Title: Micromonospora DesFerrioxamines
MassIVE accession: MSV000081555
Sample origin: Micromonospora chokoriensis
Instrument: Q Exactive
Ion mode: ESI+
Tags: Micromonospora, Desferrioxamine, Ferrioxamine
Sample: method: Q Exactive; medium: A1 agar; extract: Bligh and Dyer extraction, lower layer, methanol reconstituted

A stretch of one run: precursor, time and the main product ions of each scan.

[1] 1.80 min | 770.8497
# above 30% of base peak
226.9514
# 5-30%
90.9766 158.9640 362.9256

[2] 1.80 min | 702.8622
# above 30% of base peak
226.9513
# 5-30%
90.9766 158.9640 362.9257

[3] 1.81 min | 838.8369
# above 30% of base peak
226.9513 362.9256
# 5-30%
90.9766 158.9640 430.9142
# below 5%
294.9385

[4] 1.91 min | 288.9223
# above 30% of base peak
90.9766 220.9343 248.1368

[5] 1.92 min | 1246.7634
# above 30% of base peak
226.9513 362.9252 430.9140 498.9011
# 5-30%
90.9766 158.9640 566.8881 634.8751 702.8630 770.8511
# below 5%
838.8380

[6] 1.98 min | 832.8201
# above 30% of base peak
288.9220
# 5-30%
226.9517 356.9090 424.8972
# below 5%
220.9346

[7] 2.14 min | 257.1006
# above 30% of base peak
140.0682 257.1008
# below 5%
104.1069 211.1441 216.0179

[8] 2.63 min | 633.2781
# above 30% of base peak
310.1281 633.2787
# 5-30%
166.0863 264.1230 292.1176 472.1823
# below 5%
178.0862 244.0965 455.4613 475.4048

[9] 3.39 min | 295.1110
# above 30% of base peak
231.1127 251.0960 277.0753
# 5-30%
164.0929 232.1161 295.1100

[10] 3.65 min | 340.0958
# above 30% of base peak
299.1100 317.0805 335.0909
# 5-30%
199.1232 224.1396 242.1292 299.0719
# below 5%
318.0846

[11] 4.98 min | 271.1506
# above 30% of base peak
165.0883 195.0989
# 5-30%
253.0981
# below 5%
89.9692 113.8693 192.8083 211.1442 257.1336

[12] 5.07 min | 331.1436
# above 30% of base peak
285.1118 303.1225 313.1073
# 5-30%
267.1013 295.0954 313.0916
# below 5%
314.1106

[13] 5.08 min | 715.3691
# above 30% of base peak
313.1069 331.1170
# 5-30%
295.0966 314.1099
# below 5%
505.2339

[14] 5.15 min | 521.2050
# above 30% of base peak
311.0682 329.0786 493.2106
# 5-30%
267.0781 283.0739 285.0891 330.0819 475.1989 494.2131

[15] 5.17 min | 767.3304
# above 30% of base peak
365.0685 383.0793
# 5-30%
261.1267 347.0573 557.1964 575.2025

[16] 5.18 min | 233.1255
# above 30% of base peak
233.1279
# 5-30%
174.0537 192.1023 192.2340

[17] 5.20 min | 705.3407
# above 30% of base peak
303.0782 321.0884 477.2388 513.2153
# 5-30%
339.0997 459.2282 495.2048 495.2502 514.2179
# below 5%
285.0692

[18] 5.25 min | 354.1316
# above 30% of base peak
313.1069 331.1173
# 5-30%
285.0098 295.0964 314.1108
# below 5%
285.1118 336.1237

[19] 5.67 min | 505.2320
# above 30% of base peak
313.1068 331.1171
# 5-30%
295.0961
# below 5%
285.1126 314.1111

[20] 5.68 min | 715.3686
# above 30% of base peak
313.1067 331.1170
# 5-30%
295.0965

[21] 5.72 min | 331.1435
# above 30% of base peak
285.1118 303.1224 313.1067
# 5-30%
249.0911 267.1013 295.0959 314.1093
# below 5%
308.1284

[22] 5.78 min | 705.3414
# above 30% of base peak
321.0885 477.2390 513.2153
# 5-30%
303.0780 322.0920 339.0984 459.2278 478.2425 495.2078 495.2436 514.2184
# below 5%
285.0683

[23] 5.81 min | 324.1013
# above 30% of base peak
283.0743 301.0854 319.0962
# 5-30%
183.1126 302.0885 324.0996
# below 5%
296.1972

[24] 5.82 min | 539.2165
# above 30% of base peak
329.0801 347.0907
# 5-30%
301.0855 319.0956 330.0831
# below 5%
283.0751

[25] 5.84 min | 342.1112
# above 30% of base peak
301.0858 301.1408
# 5-30%
283.0750 301.0595 302.0895 302.1447 319.0961 319.1241

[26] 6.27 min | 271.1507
# above 30% of base peak
165.0882 195.0988 209.1144 241.1404 243.1486
# 5-30%
146.0957 163.0722 174.0909 231.1126 253.0960
# below 5%
70.0651 113.8696 181.1197 211.1441 228.9678 233.2777

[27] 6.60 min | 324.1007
# above 30% of base peak
301.0854 319.0957
# 5-30%
283.0750 293.1332 302.0893

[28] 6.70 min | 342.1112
# above 30% of base peak
301.0856 301.1407 319.0960
# 5-30%
283.0752 301.0604 302.0555 302.0889

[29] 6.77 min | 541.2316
# above 30% of base peak
301.0858 329.0803 347.0910
# 5-30%
283.0750 319.0965 330.0834

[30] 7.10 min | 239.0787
# above 30% of base peak
239.0795
# 5-30%
163.0727 197.1285
# below 5%
53.9602 72.0808 72.8762 113.8691 150.1495 168.0334 177.0884 182.2011 197.1534 198.1320 198.1850 198.9891 209.2456 211.1445 215.0926 221.0843 221.1283
